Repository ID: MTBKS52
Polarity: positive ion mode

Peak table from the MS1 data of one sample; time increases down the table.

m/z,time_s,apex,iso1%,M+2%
144.978,813,1.4e1,-,-
313.258,814,3.2e1,-,-
527.232,814,3.0e1,-,-
115.962,814,2.9e1,-,-
473.237,814,2.0e1,-,-
270.592,815,1.6e1,-,-
542.165,817,1.6e1,-,-
182.964,818,3.8e1,-,-
243.878,818,2.9e1,-,-
511.219,818,1.5e1,-,-
145.954,818,2.0e1,-,-
241.881,818,2.0e1,-,-
140.992,819,4.2e1,-,-
417.233,820,3.3e1,-,-
182.959,820,4.2e1,-,-
399.304,821,2.8e1,-,-
186.972,822,4.3e1,-,-
157.081,822,2.1e1,-,-
101.007,822,1.4e1,-,-
158.962,823,2.8e1,-,-
277.211,823,1.7e1,-,-
142.984,824,2.2e1,-,-
336.323,825,8.6e1,-,-
376.314,826,4.8e1,-,-
144.979,826,2.0e1,-,-
243.882,826,3.4e1,-,-
417.241,827,2.8e1,-,-
100.006,827,2.1e1,-,-
182.965,828,4.1e1,-,-
145.951,828,2.2e1,-,-
263.234,828,1.6e1,-,-
524.356,828,4.4e1,-,-
141.980,828,4.3e1,-,-
517.367,829,1.9e1,-,-
473.339,829,4.2e1,-,-
115.962,829,3.3e1,-,-
241.885,829,2.0e1,-,-
143.958,831,6.0e1,-,-
429.310,831,5.5e1,-,-
280.257,831,2.3e1,-,-
385.288,832,3.8e1,-,-
186.976,832,2.8e1,-,-
100.010,832,1.9e1,-,-
138.974,832,1.6e1,-,-
113.959,832,1.6e1,-,-
112.514,833,3.6e1,-,-
284.902,833,1.8e1,-,-
158.963,833,2.1e1,-,-
399.303,834,1.9e1,-,-
113.015,834,3.1e1,-,-
443.323,834,1.9e1,-,-
604.565,834,1.4e1,-,-
110.016,835,2.1e1,-,-
101.067,836,1.9e1,-,-
457.228,838,1.8e1,-,-
101.070,839,2.5e1,-,-
141.976,839,5.8e1,-,-
154.966,839,1.8e1,-,-
245.880,839,1.8e1,-,-
111.517,840,5.6e1,-,-
182.962,840,4.8e1,-,-
142.987,841,2.2e1,-,-
140.990,842,4.6e1,-,-
165.986,842,2.0e1,-,-
117.958,842,1.7e1,-,-
158.964,843,2.0e1,-,-
486.114,844,2.5e1,-,-
487.349,844,2.4e1,-,-
571.456,845,1.8e1,-,-
399.298,845,2.3e1,-,-
157.079,846,2.8e1,-,-
355.270,846,1.9e1,-,-
243.879,846,4.1e1,-,-
101.066,846,2.5e1,-,-
241.881,847,2.4e1,-,-
144.980,847,1.7e1,-,-
111.517,847,5.4e1,-,-
186.976,847,3.4e1,-,-
443.317,847,2.3e1,-,-
487.358,847,1.8e1,-,-
182.958,848,4.6e1,-,-
352.312,848,4.7e1,-,-
145.952,848,3.1e1,-,-
101.008,848,1.7e1,-,-
113.959,848,1.7e1,-,-
374.294,849,6.7e1,-,-
333.143,849,4.1e1,-,-
261.218,849,3.5e1,-,-
576.536,849,1.6e1,-,-
580.559,849,1.5e1,-,-
332.142,850,2.5e1,-,-
223.989,851,2.6e1,-,-
235.157,851,2.2e1,-,-
339.136,851,1.5e1,-,-
284.907,852,2.1e1,-,-
608.605,852,1.7e1,-,-
113.963,852,1.4e1,-,-
582.570,852,1.4e1,-,-
600.541,852,1.3e1,-,-
564.534,853,1.8e1,-,-
492.431,853,1.8e1,-,-
137.962,853,1.4e1,-,-
531.390,854,7.6e1,-,-
735.416,854,1.4e1,-,-
550.415,854,1.4e1,-,-
182.961,854,4.4e1,-,-
142.990,854,2.2e1,-,-
110.016,854,1.7e1,-,-
140.992,855,4.6e1,-,-
115.964,855,2.4e1,-,-
566.555,855,2.0e1,-,-
536.509,856,1.7e1,-,-
243.879,856,4.6e1,-,-
610.609,856,1.3e1,-,-
100.012,857,2.1e1,-,-
531.385,857,6.4e1,-,-
145.949,858,2.6e1,-,-
490.424,858,1.9e1,-,-
590.562,858,1.6e1,-,-
728.488,858,1.5e1,-,-
184.982,858,7.0e1,-,-
633.403,858,4.9e1,-,-
617.413,858,3.0e1,-,-
101.067,858,2.3e1,-,-
580.576,858,2.0e1,-,-
399.296,858,1.9e1,-,-
139.985,859,8.3e1,-,-
599.387,859,2.9e1,-,-
540.529,859,2.0e1,-,-
478.424,859,1.9e1,-,-
600.400,859,1.8e1,-,-
538.512,859,1.8e1,-,-
487.359,859,3.1e1,-,-
142.987,859,2.3e1,-,-
616.404,859,2.2e1,-,-
574.518,859,1.4e1,-,-
271.092,861,3.4e1,-,-
483.266,861,3.0e1,-,-
245.872,861,2.1e1,-,-
524.502,861,1.5e1,-,-
271.085,862,2.8e1,-,-
592.545,862,1.4e1,-,-
140.990,862,3.8e1,-,-
312.255,862,2.4e1,-,-
110.017,862,1.5e1,-,-
143.958,863,6.7e1,-,-
302.979,863,1.5e1,-,-
101.503,863,1.4e1,-,-
125.968,863,1.3e1,-,-
448.244,864,8.3e1,-,-
182.962,864,4.3e1,-,-
112.515,864,3.5e1,-,-
578.184,864,2.6e1,-,-
965.519,864,2.1e1,-,-
464.423,864,2.0e1,-,-
284.904,864,1.7e1,-,-
422.364,864,1.5e1,-,-
685.116,864,1.6e1,-,-
620.595,865,2.3e1,-,-
290.604,865,2.4e1,-,-
245.877,865,2.2e1,-,-
144.978,865,1.8e1,-,-
546.501,865,1.5e1,-,-
506.250,866,8.6e1,-,-
483.261,866,3.4e1,-,-
399.304,866,3.0e1,-,-
662.651,866,1.4e1,-,-
508.471,866,2.4e1,-,-
578.549,866,2.2e1,-,-
142.992,866,1.5e1,-,-
165.986,867,2.1e1,-,-
110.013,867,1.5e1,-,-
616.594,867,1.4e1,-,-
464.411,867,1.4e1,-,-
186.972,867,3.5e1,-,-
574.508,867,2.1e1,-,-
592.557,867,1.7e1,-,-
400.297,867,1.5e1,-,-
566.568,868,2.3e1,-,-
115.963,868,3.4e1,-,-
494.470,868,2.2e1,-,-
355.274,869,2.7e1,-,-
604.564,869,2.7e1,-,-
602.561,869,1.9e1,-,-
588.541,869,1.5e1,-,-
399.299,869,2.5e1,-,-
552.540,869,2.4e1,-,-
478.435,869,2.0e1,-,-
271.090,870,3.7e1,-,-
157.083,870,2.3e1,-,-
101.070,870,2.2e1,-,-
632.597,870,1.7e1,-,-
141.953,870,1.7e1,-,-
527.227,871,4.5e1,-,-
480.444,871,2.7e1,-,-
506.473,871,2.5e1,-,-
606.575,871,2.3e1,-,-
115.959,871,2.0e1,-,-
532.468,871,1.8e1,-,-
602.551,871,1.3e1,-,-
